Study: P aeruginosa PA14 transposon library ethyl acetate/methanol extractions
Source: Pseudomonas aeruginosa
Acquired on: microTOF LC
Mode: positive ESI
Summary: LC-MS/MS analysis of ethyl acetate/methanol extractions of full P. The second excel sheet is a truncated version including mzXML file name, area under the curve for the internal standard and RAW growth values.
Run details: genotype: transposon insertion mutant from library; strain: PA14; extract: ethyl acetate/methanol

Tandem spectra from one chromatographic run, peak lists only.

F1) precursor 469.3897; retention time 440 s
* (116.0541, 31)
* (160.1088, 4)
* (172.1143, 33)
* (174.1131, 4)
* (255.2070, 4)
* (268.0314, 6)
* (286.0434, 6)
* (311.3304, 5)
* (320.1533, 3)
* (425.3405, 3)
* (440.4719, 3)
* (466.2282, 4)
* (466.3246, 4)
* (466.5448, 3)
* (467.3794, 9)
* (467.7571, 4)
* (469.3892, 100)

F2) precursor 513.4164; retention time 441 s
* (95.0846, 7)
* (172.1171, 30)
* (173.1137, 12)
* (175.0226, 7)
* (235.1699, 10)
* (259.1629, 11)
* (269.1805, 8)
* (286.1836, 12)
* (301.1800, 14)
* (342.3191, 8)
* (471.1011, 14)
* (473.1013, 11)
* (476.3015, 9)
* (498.5200, 10)
* (510.3590, 8)
* (510.4867, 5)
* (510.8688, 18)
* (511.3294, 18)
* (511.4227, 15)
* (513.4128, 100)

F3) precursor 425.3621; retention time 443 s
* (149.1378, 3)
* (155.0521, 3)
* (391.2673, 3)
* (407.2987, 11)
* (408.2972, 6)
* (423.3254, 100)

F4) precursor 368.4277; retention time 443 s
* (102.0954, 4)
* (198.0459, 4)
* (239.9838, 3)
* (268.2609, 10)
* (306.2787, 5)
* (321.2718, 3)
* (324.3180, 3)
* (368.4270, 100)

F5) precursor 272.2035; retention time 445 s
* (120.0485, 7)
* (158.1939, 4)
* (159.0632, 17)
* (167.0693, 5)
* (172.0754, 26)
* (173.0873, 11)
* (175.0580, 9)
* (184.0762, 33)
* (185.0876, 12)
* (186.0576, 4)
* (187.0607, 4)
* (188.0733, 5)
* (189.0576, 6)
* (200.0951, 5)
* (211.1349, 4)
* (258.1872, 8)
* (269.9795, 4)
* (270.1846, 35)
* (272.1995, 100)

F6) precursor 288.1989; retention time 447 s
* (133.0570, 12)
* (147.0756, 9)
* (162.0559, 20)
* (172.0684, 20)
* (174.0465, 15)
* (175.0574, 42)
* (176.0610, 18)
* (184.0762, 16)
* (186.0524, 100)
* (188.0672, 19)
* (189.0695, 19)
* (198.0878, 11)
* (200.0880, 11)
* (201.0773, 18)
* (202.0818, 10)
* (286.1797, 90)

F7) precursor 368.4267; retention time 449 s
* (60.0852, 33)
* (129.9799, 46)
* (200.1478, 45)
* (284.2923, 100)
* (324.3251, 28)
* (365.1852, 33)

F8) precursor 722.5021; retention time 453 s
* (147.1165, 7)
* (200.1776, 5)
* (255.1663, 6)
* (363.1588, 5)
* (383.1447, 15)
* (384.1425, 7)
* (385.1520, 6)
* (439.2016, 48)
* (440.2039, 20)
* (441.2086, 6)
* (446.3238, 5)
* (495.2702, 57)
* (496.2654, 28)
* (497.2684, 7)
* (551.3361, 54)
* (552.1946, 6)
* (552.3353, 19)
* (553.3318, 4)
* (578.5164, 7)
* (606.9014, 7)
* (607.3896, 39)
* (608.3900, 23)
* (663.4570, 39)
* (664.4581, 15)
* (685.4357, 100)
* (686.4427, 8)
* (687.4632, 6)
* (689.8049, 5)

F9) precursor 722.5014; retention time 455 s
* (307.1046, 5)
* (327.0724, 6)
* (383.1347, 6)
* (386.9050, 5)
* (394.1984, 4)
* (419.8369, 4)
* (439.2031, 26)
* (440.2117, 16)
* (441.1774, 4)
* (442.2123, 3)
* (495.2641, 34)
* (496.2670, 19)
* (550.9800, 8)
* (551.3286, 68)
* (552.3426, 14)
* (553.9464, 4)
* (578.5236, 4)
* (607.3928, 69)
* (608.3962, 15)
* (609.3953, 8)
* (663.4578, 14)
* (664.4517, 7)
* (665.4579, 6)
* (685.4378, 100)
* (686.4340, 12)

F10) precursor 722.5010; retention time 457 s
* (155.0123, 4)
* (383.1470, 7)
* (384.1251, 5)
* (439.2061, 18)
* (440.2102, 7)
* (495.2626, 33)
* (496.2667, 10)
* (551.3270, 27)
* (552.3427, 9)
* (553.3409, 5)
* (607.3977, 30)
* (607.9009, 3)
* (608.3993, 10)
* (663.4528, 17)
* (664.6256, 4)
* (685.4365, 100)
* (686.4460, 19)

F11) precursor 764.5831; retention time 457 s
* (102.1270, 100)
* (103.1371, 10)
* (104.1144, 17)
* (211.0990, 10)
* (383.1776, 11)
* (439.2083, 8)
* (495.2703, 10)
* (551.3152, 10)
* (607.3981, 9)
* (725.3751, 23)

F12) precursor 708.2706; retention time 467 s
* (279.1094, 3)
* (299.0204, 6)
* (315.0461, 4)
* (317.0341, 9)
* (318.0424, 3)
* (328.6839, 3)
* (333.0525, 4)
* (334.0708, 4)
* (335.0544, 3)
* (383.0885, 5)
* (385.0842, 4)
* (399.1096, 4)
* (423.0309, 4)
* (433.1240, 3)
* (435.1157, 3)
* (613.1830, 4)
* (651.2149, 13)
* (652.2083, 5)
* (653.1920, 3)
* (654.2092, 4)
* (667.2424, 100)
* (668.2451, 32)
* (669.2410, 26)
* (670.2368, 6)
* (671.2247, 7)
* (685.2531, 6)
* (705.4942, 3)
* (708.2625, 5)

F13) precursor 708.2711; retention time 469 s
* (159.0780, 4)
* (236.9325, 4)
* (288.0303, 4)
* (293.2025, 5)
* (299.0195, 6)
* (315.0529, 7)
* (317.0433, 5)
* (333.0599, 10)
* (335.0632, 6)
* (383.0856, 11)
* (385.0768, 8)
* (399.0821, 6)
* (415.1071, 6)
* (421.0877, 4)
* (433.1158, 4)
* (467.3021, 4)
* (479.0841, 4)
* (495.2502, 7)
* (559.9635, 4)
* (651.2008, 12)
* (652.2082, 8)
* (653.2018, 10)
* (667.2379, 100)
* (668.2407, 26)
* (669.2302, 35)
* (670.2322, 17)
* (671.2116, 14)
* (686.2632, 4)

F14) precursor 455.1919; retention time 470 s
* (189.0110, 9)
* (260.0357, 7)
* (303.2964, 10)
* (341.3172, 11)
* (345.0840, 8)
* (371.1584, 8)
* (413.2545, 8)
* (452.2683, 14)
* (453.3657, 6)
* (455.1899, 100)

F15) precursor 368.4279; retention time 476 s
* (130.1560, 8)
* (286.1723, 7)
* (313.1094, 5)
* (324.3283, 6)
* (325.3651, 5)
* (368.4268, 100)

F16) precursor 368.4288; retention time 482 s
* (146.0608, 9)
* (164.1113, 6)
* (172.1189, 7)
* (237.1313, 7)
* (268.2693, 8)
* (324.3282, 22)
* (366.3108, 6)
* (368.4309, 100)

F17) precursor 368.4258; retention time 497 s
* (188.1523, 9)
* (268.2596, 9)
* (282.3242, 11)
* (308.2996, 6)
* (324.3293, 14)
* (325.3315, 7)
* (368.4234, 100)

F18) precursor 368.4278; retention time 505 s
* (52.0553, 6)
* (107.0753, 7)
* (157.1073, 5)
* (200.1424, 6)
* (260.1706, 6)
* (268.2517, 9)
* (285.3013, 6)
* (324.3266, 13)
* (325.3305, 5)
* (368.4262, 100)

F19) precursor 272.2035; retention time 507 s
* (146.0539, 7)
* (147.0938, 6)
* (158.0592, 9)
* (159.0717, 20)
* (160.0689, 5)
* (162.0426, 8)
* (167.0710, 5)
* (170.0584, 8)
* (172.0006, 6)
* (172.0747, 35)
* (175.0653, 5)
* (184.0760, 30)
* (185.0769, 9)
* (186.0526, 6)
* (198.0914, 7)
* (211.1185, 4)
* (214.1298, 5)
* (270.1852, 26)
* (270.3109, 14)
* (272.2047, 100)

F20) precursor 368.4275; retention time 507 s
* (176.0788, 7)
* (211.2018, 5)
* (268.2561, 12)
* (284.3113, 6)
* (307.2845, 7)
* (309.2878, 6)
* (324.3271, 42)
* (325.3185, 6)
* (326.3425, 8)
* (333.2181, 6)
* (368.4269, 100)

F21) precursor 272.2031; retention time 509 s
* (159.0684, 22)
* (160.0712, 20)
* (171.0981, 8)
* (172.0777, 39)
* (173.0691, 10)
* (175.0577, 22)
* (184.0748, 31)
* (185.0833, 8)
* (186.0574, 9)
* (188.0654, 7)
* (198.0913, 6)
* (204.1375, 7)
* (270.0800, 11)
* (270.1875, 53)
* (272.2049, 100)
